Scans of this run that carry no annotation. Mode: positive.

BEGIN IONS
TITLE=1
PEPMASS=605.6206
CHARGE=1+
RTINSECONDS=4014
588.7689 20
587.7674 100
586.8074 30
575.7620 17
569.8057 25
563.7680 5
555.7249 8
549.7156 6
547.7356 19
531.6340 6
507.7185 4
478.7029 5
324.3951 5
321.3713 6
310.3845 8
267.2891 7
266.3047 17
265.3184 20
END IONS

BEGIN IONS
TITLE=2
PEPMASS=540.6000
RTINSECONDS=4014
522.7506 13
521.7906 100
END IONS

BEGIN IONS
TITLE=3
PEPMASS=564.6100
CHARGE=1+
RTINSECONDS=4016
547.6536 30
546.6887 100
545.6751 33
521.6187 11
506.5892 17
370.4503 43
324.4008 16
312.3559 10
298.3651 18
296.3416 36
284.3255 20
268.3003 20
END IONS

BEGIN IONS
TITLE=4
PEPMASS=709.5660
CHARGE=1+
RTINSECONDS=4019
709.5674 11
653.5047 100
597.4429 32
END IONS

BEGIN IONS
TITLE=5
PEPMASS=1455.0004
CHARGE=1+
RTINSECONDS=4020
1335.5278 6
1297.0592 7
1268.3572 15
1233.6489 8
973.4073 6
913.6493 6
810.6240 5
653.4998 7
606.5344 8
605.5370 22
604.5333 16
600.3248 6
578.5063 7
577.5118 17
576.5076 16
575.5011 9
403.9415 5
396.7980 5
312.7355 6
276.9726 24
275.9721 15
274.9691 100
256.9575 9
256.8056 5
178.9491 5
109.1008 8
95.8825 5
93.0667 5
END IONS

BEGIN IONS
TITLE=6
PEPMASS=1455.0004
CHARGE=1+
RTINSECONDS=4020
1438.3545 17
1412.1118 5
881.7285 37
880.6586 80
879.6797 76
878.6420 46
877.6146 15
861.5670 8
853.7056 39
852.6255 67
851.6279 100
850.6278 41
849.6075 17
755.6636 6
607.7335 7
606.7024 30
605.6953 40
604.7936 34
603.7650 11
578.6843 17
577.6592 50
576.6140 34
575.6698 14
END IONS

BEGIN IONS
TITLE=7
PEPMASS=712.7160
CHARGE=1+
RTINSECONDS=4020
695.7894 23
694.7872 84
693.8051 57
677.8193 8
676.8562 9
666.7472 8
659.8180 6
657.5685 7
656.6057 100
655.6017 87
654.7429 87
653.8135 44
652.8372 7
629.8328 7
611.8085 11
607.7759 10
586.7582 6
581.7238 50
580.8066 39
557.6901 7
468.4893 6
467.5284 7
441.5132 9
439.4767 9
438.4825 10
413.4323 11
411.3480 6
357.3552 8
END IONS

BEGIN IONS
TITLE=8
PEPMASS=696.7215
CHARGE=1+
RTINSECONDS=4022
679.7737 6
678.8725 100
677.9355 8
662.8575 5
650.8480 6
640.6852 5
636.7905 5
END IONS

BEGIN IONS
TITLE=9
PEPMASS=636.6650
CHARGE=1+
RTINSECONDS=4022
636.6727 100
618.6569 34
606.6592 5
370.4040 6
352.3899 10
340.3570 5
339.3799 5
338.3803 8
337.3459 14
323.3302 29
314.3419 7
300.3273 6
298.3097 15
296.3290 7
296.2942 8
282.3178 6
281.2832 17
281.2459 6
268.2982 5
267.2679 34
138.1283 5
137.1317 5
123.1167 16
111.1168 13
109.1011 22
97.1011 20
96.0885 5
95.0855 34
END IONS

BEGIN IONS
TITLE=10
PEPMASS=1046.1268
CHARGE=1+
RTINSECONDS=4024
1034.7394 5
941.5911 5
940.0524 5
934.6924 4
933.6556 14
821.5397 7
550.5909 40
538.5959 6
524.5742 14
522.5623 15
496.5460 30
487.3651 100
485.3544 9
459.3355 44
431.3006 12
380.9264 4
264.0956 5
262.0370 4
146.0782 4
121.1005 5
97.1009 6
END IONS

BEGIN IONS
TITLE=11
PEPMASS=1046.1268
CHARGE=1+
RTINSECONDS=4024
1029.0546 14
1028.0591 46
1001.0955 4
988.0494 10
986.9790 9
985.9854 6
983.1008 4
969.8761 7
952.0850 5
933.9849 11
781.8976 5
779.7552 5
707.7510 11
550.7653 41
538.6631 5
524.7711 15
522.6241 29
496.5686 40
488.4358 17
487.4471 100
486.4807 5
485.5453 5
470.5368 6
461.4644 7
460.3949 7
459.3956 43
431.4872 6
389.4600 4
END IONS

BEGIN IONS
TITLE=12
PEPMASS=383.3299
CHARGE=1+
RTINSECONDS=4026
366.3590 12
365.3532 100
341.3156 5
339.3235 4
327.1055 12
323.2296 12
285.3072 4
271.2171 5
257.2527 4
255.1081 4
253.1684 8
247.3096 21
245.2711 5
241.2499 5
229.2139 5
213.2000 6
157.0190 11
134.9963 4
109.0793 5
81.0391 6
END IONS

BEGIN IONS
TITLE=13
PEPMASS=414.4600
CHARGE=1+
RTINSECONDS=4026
414.4574 66
302.3321 40
301.3291 100
300.3256 33
286.3376 11
285.3341 32
284.3239 29
283.3187 69
282.3153 26
END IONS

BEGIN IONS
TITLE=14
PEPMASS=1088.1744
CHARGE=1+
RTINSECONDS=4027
550.5914 100
538.5913 99
532.5807 7
520.5808 6
296.3308 18
294.3153 10
282.3152 9
END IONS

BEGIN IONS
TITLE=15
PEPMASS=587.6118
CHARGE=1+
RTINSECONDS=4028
570.6411 7
569.6868 100
568.8381 7
551.6972 7
531.5209 17
530.6383 6
529.6143 10
191.1223 10
167.1249 9
149.1013 5
END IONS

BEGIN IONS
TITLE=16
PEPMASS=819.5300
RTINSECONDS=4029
802.6285 19
801.8967 28
801.0520 15
759.9037 7
634.6680 21
633.8397 5
463.5129 100
445.5218 54
321.9771 14
END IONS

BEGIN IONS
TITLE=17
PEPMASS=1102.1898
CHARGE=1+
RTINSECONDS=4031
1084.1132 8
578.7496 11
564.7316 41
552.7191 100
551.6806 16
550.7134 93
538.6852 32
515.5771 4
501.5531 7
END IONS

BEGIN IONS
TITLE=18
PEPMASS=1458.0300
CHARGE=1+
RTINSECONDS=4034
1440.9744 36
1440.1187 100
1428.3555 37
1401.3031 17
1398.3492 29
1364.8413 23
1285.2667 27
1161.3724 18
1157.9567 23
1096.7587 16
1052.0504 38
1028.0063 16
1021.8615 21
897.6041 17
884.6876 22
882.7083 19
880.6492 38
879.6171 25
858.7295 22
855.7578 38
800.0300 16
797.6693 25
790.7449 21
731.8379 17
628.5088 22
578.6245 19
570.5876 20
527.4212 16
END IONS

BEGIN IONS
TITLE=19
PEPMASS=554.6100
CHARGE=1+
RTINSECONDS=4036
536.7938 9
535.8633 100
END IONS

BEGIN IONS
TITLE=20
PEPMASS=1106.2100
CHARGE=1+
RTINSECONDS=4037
555.6458 7
554.6857 48
553.9290 100
553.1359 71
END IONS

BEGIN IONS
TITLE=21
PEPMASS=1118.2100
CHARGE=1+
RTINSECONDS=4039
935.5410 6
861.2081 4
566.6246 27
565.6112 31
564.6095 10
554.6318 5
553.6102 17
552.6070 100
520.0052 5
354.7571 5
351.1813 6
300.3257 6
265.7897 5
225.2310 4
208.1464 4
207.9842 5
170.9672 4
159.0844 4
END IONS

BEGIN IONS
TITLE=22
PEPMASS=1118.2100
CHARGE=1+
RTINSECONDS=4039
1086.1212 5
580.8472 4
566.7053 73
565.7581 28
564.7000 13
554.7673 11
553.7037 28
552.7015 100
END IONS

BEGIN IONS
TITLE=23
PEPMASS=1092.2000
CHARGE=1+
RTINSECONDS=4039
554.6137 52
553.6104 100
552.6072 48
540.5981 45
539.5948 100
538.5914 52
297.3341 4
296.3310 5
END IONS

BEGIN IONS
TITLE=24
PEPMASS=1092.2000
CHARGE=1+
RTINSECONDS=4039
554.7183 45
553.7354 100
552.7567 60
540.7134 42
539.7221 96
538.7414 57
END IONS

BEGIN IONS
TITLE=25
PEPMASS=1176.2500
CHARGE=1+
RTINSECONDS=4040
624.7863 75
623.7984 100
622.8132 46
554.7516 6
553.7482 17
552.7368 21
END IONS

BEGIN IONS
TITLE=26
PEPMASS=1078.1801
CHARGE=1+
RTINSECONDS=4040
554.6143 54
553.6109 100
552.6075 48
535.6000 6
526.5833 46
525.5801 99
524.5764 51
507.5688 4
297.3345 22
296.3310 29
269.3033 7
268.2997 11
END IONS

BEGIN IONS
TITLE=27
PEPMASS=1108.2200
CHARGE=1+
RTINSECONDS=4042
556.6201 15
555.6172 61
554.6137 100
553.6099 61
552.6074 15
297.3356 4
END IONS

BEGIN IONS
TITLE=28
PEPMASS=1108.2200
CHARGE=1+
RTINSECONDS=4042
556.7076 17
555.7349 63
554.7485 100
553.7521 62
552.7798 18
END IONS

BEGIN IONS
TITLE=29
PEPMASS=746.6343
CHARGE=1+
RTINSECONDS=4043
728.8928 12
605.6937 15
553.5139 4
552.7439 100
184.0833 6
END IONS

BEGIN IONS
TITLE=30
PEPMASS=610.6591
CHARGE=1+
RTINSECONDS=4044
592.6365 15
582.6473 8
562.6298 6
418.9962 8
415.0369 8
400.9830 7
356.0698 18
355.0695 100
354.3717 12
344.9748 4
326.3410 19
310.3439 5
300.3248 8
299.0612 28
298.3108 19
285.0095 31
282.3145 6
281.0506 10
270.2792 9
239.0940 14
221.0841 25
167.0544 6
149.0449 18
95.0849 6
END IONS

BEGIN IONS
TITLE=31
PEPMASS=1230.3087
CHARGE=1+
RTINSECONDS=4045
680.8381 100
679.8665 28
678.8538 12
552.7173 17
END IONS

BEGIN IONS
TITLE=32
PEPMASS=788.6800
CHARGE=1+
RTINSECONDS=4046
552.6071 33
296.3308 10
184.0731 100
124.9997 5
END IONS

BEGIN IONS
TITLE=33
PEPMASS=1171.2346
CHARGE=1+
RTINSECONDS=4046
1154.3944 21
1153.1660 99
1144.8920 19
1139.0970 100
1111.1296 36
1109.2352 22
1097.1676 20
981.2897 20
906.9832 26
832.9156 49
802.9875 18
618.7162 64
616.9977 19
612.7060 28
610.6309 47
608.7144 21
586.5680 47
584.6423 58
583.5795 46
582.7114 24
580.7064 21
570.5861 28
568.6448 32
561.9365 31
554.7509 20
553.7644 25
552.7839 44
541.7045 18
END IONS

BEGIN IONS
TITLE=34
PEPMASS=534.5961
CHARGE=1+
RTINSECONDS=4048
296.5251 100
END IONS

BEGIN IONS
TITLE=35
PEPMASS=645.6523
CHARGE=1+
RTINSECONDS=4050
627.7672 100
626.8401 5
609.7302 13
599.7474 4
589.6592 8
587.7041 8
585.7659 5
575.6299 7
561.6171 11
547.6888 8
543.7656 4
533.5741 9
529.6152 5
519.5825 11
505.5931 11
491.5544 11
477.5469 10
463.5599 10
449.5137 8
421.4654 10
407.4188 7
393.4146 7
379.4446 7
365.3677 7
351.3473 5
337.3464 6
323.3417 5
END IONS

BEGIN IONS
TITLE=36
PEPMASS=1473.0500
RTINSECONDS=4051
1455.4982 15
1439.2568 15
1437.2201 40
1341.4075 13
1314.4083 13
1219.8219 14
1216.2150 14
1138.4008 16
900.7341 23
899.6874 22
898.6160 62
897.8158 100
896.8269 29
893.6437 11
882.6750 17
880.6710 50
879.7810 25
879.1174 28
877.8923 63
872.6709 21
871.6541 100
870.4193 21
869.7179 15
853.7151 35
629.7859 25
603.7650 23
601.7843 19
323.2654 17
END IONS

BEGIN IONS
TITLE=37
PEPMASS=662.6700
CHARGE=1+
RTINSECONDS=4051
644.6669 9
294.3061 4
293.3034 10
292.3005 7
284.2856 7
283.2824 22
282.3163 5
282.2792 16
266.2751 29
265.2719 100
264.2686 78
253.2720 11
252.2685 10
END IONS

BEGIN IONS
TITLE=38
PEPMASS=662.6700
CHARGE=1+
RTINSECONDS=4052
644.8094 100
643.8669 25
632.8047 13
293.3588 4
282.3467 5
266.3041 11
265.3344 34
264.3273 29
END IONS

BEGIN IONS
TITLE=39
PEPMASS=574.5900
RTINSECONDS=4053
572.3042 40
554.2745 32
407.3425 41
322.0080 100
321.2499 28
END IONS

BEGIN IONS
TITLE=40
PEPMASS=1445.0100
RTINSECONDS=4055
1427.2886 85
1426.3901 54
1350.4868 24
1257.4996 26
1205.0012 22
1192.9407 30
1189.2552 39
1078.3160 44
1062.9032 37
899.6927 58
897.4778 22
896.6896 46
894.1812 21
891.2909 27
884.9548 50
878.5503 31
871.6598 100
869.7205 43
855.2957 33
842.5731 35
841.7084 29
839.7306 32
815.6010 32
773.5177 25
653.5009 37
603.4474 23
523.5475 23
367.2658 23
END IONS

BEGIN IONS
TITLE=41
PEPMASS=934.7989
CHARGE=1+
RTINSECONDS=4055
918.0181 20
917.1146 79
916.4696 39
900.9313 11
899.8973 74
883.8964 100
881.9669 45
879.0510 9
877.0996 10
874.4877 9
793.9725 11
652.6688 15
651.7385 11
643.7635 8
633.6675 12
626.6050 8
617.6418 31
615.5948 11
605.7075 25
603.6033 25
601.6922 15
579.6907 10
578.5923 10
577.6781 21
575.7061 13
552.7869 17
551.7070 11
368.3799 9
END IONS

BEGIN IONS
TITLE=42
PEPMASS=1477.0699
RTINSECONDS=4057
1459.5171 17
1359.3326 16
1237.2648 22
1153.3976 15
902.5265 18
901.6415 61
899.8243 22
887.6184 16
884.7794 26
882.7367 36
881.7017 37
878.6667 32
877.9497 69
876.5631 84
875.5142 85
874.6901 76
873.6270 100
855.7544 43
854.7262 38
850.2719 23
832.6019 34
756.5570 28
629.5861 15
604.7228 31
603.7153 34
602.5318 23
599.6755 35
577.5826 15
END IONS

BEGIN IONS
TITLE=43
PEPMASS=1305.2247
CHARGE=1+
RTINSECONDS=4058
1287.3665 100
1227.4052 22
1193.1482 22
1191.5625 16
1172.8958 21
1163.0437 20
1147.3369 24
1137.2214 22
1131.1464 19
1083.1082 22
1035.9807 20
979.2520 15
967.3104 16
908.8083 23
900.9666 19
753.8290 31
752.9037 95
744.6670 18
729.1799 22
717.3698 31
702.4287 22
693.7597 16
690.5049 17
638.8068 35
594.6960 19
553.8378 14
552.7789 85
540.5751 22
END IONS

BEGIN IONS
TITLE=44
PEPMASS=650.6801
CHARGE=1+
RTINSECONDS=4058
633.7347 11
632.7862 100
621.7929 4
594.6862 7
356.4211 8
351.4218 8
328.4055 8
324.2908 4
323.3705 70
295.3240 68
267.2380 5
END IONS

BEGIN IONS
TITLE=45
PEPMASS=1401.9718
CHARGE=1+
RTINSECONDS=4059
1383.7780 47
1352.1249 36
1344.9889 37
1318.2340 27
1287.3730 50
1241.3184 22
1218.3248 28
1193.0807 32
1081.1677 28
904.8081 33
898.1542 35
853.6663 30
852.6360 59
851.6741 66
851.0487 36
849.1067 35
825.6735 45
824.5256 62
823.5607 25
799.0411 24
788.8331 33
622.9105 24
578.7820 100
573.4636 28
551.7068 45
550.5328 27
547.4435 23
515.5387 38
END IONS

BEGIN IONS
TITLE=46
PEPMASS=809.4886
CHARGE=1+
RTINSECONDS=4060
792.5538 16
791.8521 11
790.9314 6
753.8091 4
435.4690 100
417.4523 43
339.9867 14
END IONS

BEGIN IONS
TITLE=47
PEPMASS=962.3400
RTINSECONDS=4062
948.1277 5
945.9794 34
944.9615 100
944.0229 42
927.9692 10
926.9944 63
926.3569 12
912.0811 6
910.9819 25
909.9774 4
908.9060 13
903.9033 4
902.9828 22
902.0170 22
888.0585 4
883.9661 11
882.9061 5
881.2290 5
862.0444 4
844.2338 5
835.9855 5
829.9613 7
659.7546 5
606.7028 5
604.6663 8
578.2557 6
552.6631 12
401.3430 5
END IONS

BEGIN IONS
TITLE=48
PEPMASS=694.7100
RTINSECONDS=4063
677.7947 44
676.8452 100
675.8494 27
659.8525 12
658.9514 15
639.6398 8
638.6370 35
637.6944 21
636.7078 7
634.8598 12
631.7767 57
594.8557 17
553.7103 9
509.5831 5
439.4611 6
425.4698 7
397.4034 7
369.3788 12
355.4119 8
341.4134 10
339.4075 8
338.3787 9
337.3748 10
327.3806 10
323.3467 7
313.3545 8
285.1605 7
281.2646 6
END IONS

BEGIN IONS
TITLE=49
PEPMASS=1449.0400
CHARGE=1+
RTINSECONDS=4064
1364.4131 51
1184.9867 42
1132.0051 29
1111.1520 34
1029.5746 33
904.7596 29
900.7977 78
896.5125 31
875.8678 89
874.6472 96
873.7498 94
871.6223 32
860.9678 44
856.7180 40
855.6299 35
854.5182 59
853.8663 63
850.8130 58
849.7079 47
848.7458 59
847.4985 51
846.5872 33
845.3691 100
836.7917 30
833.2302 68
817.6388 44
575.7867 31
573.6356 54
END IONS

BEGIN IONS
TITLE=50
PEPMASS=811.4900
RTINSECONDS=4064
794.6438 47
793.8984 100
793.0347 26
781.9915 7
778.9019 7
770.0372 6
767.8694 5
755.8273 26
755.1998 5
754.0127 25
752.4720 29
713.8208 7
710.9718 7
709.8026 8
685.9065 9
681.2346 11
670.8442 6
645.6898 5
623.7960 6
621.6941 6
461.4411 7
436.4929 60
391.3048 6
365.3701 6
342.2528 30
341.2872 11
340.2035 22
184.0668 5
END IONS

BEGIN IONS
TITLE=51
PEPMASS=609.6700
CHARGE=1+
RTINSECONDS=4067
609.6781 100
591.6230 23
581.6487 2
563.5869 2
553.5773 2
435.2015 1
433.8416 1
415.0197 2
404.7128 1
355.0686 14
342.4200 1
301.3287 13
300.3255 17
299.0626 3
297.3318 3
296.3304 5
285.0099 3
282.3165 2
281.0488 2
268.3021 1
262.7904 1
260.8432 1
257.9283 1
255.3156 1
239.0941 3
221.0813 2
221.0616 1
206.8775 1
END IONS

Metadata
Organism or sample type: Homo sapiens
MS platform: LTQ Orbitrap Velos
Treatment: mock infection
Material: primary human airway epithelial cells
Method: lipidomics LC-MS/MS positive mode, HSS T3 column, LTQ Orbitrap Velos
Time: 36 h
Title: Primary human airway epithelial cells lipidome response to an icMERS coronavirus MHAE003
